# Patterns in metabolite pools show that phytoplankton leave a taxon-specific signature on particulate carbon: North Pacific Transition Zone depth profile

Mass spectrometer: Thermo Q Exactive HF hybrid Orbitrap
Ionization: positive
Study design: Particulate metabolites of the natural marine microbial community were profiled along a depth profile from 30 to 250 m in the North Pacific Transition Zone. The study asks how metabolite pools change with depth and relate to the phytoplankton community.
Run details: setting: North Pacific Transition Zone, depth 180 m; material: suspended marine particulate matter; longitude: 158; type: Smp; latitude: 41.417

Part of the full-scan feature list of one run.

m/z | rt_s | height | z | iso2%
132.066 | 585 | 3.9e4 | - | -
158.096 | 585 | 3.8e4 | - | -
150.091 | 585 | 3.3e4 | - | -
151.042 | 585 | 2.4e4 | - | -
134.109 | 586 | 7.3e4 | - | -
156.138 | 586 | 2.8e4 | - | -
148.043 | 587 | 1.2e5 | - | -
211.300 | 587 | 9.7e4 | - | -
212.895 | 587 | 9.5e4 | - | -
131.711 | 587 | 5.8e4 | - | -
163.075 | 587 | 5.1e4 | - | -
288.290 | 587 | 3.7e4 | - | -
137.054 | 587 | 3.4e4 | - | -
448.193 | 587 | 3.1e4 | - | -
82.946 | 587 | 2.7e4 | - | -
144.113 | 587 | 2.6e4 | - | -
332.186 | 587 | 2.4e4 | - | -
164.126 | 587 | 5.0e4 | - | -
153.091 | 587 | 3.8e4 | - | -
216.085 | 587 | 3.5e4 | - | -
243.207 | 587 | 3.0e4 | - | -
532.720 | 587 | 2.7e4 | - | -
297.160 | 587 | 2.5e4 | - | -
165.055 | 588 | 3.9e4 | - | -
177.055 | 588 | 3.2e4 | - | -
182.118 | 588 | 2.9e4 | - | -
146.092 | 589 | 4.9e4 | - | -
175.108 | 589 | 3.4e4 | - | -
105.034 | 589 | 2.8e4 | - | -
91.030 | 590 | 4.6e4 | - | -
95.050 | 590 | 2.9e4 | - | -
212.324 | 590 | 2.8e4 | - | -
153.074 | 590 | 2.4e4 | - | -
179.126 | 591 | 5.6e4 | - | -
144.077 | 591 | 3.2e4 | - | -
245.150 | 591 | 2.7e4 | - | -
136.076 | 592 | 7.2e4 | - | -
123.044 | 592 | 3.3e4 | - | -
233.124 | 593 | 5.0e4 | - | -
200.128 | 593 | 3.0e4 | - | -
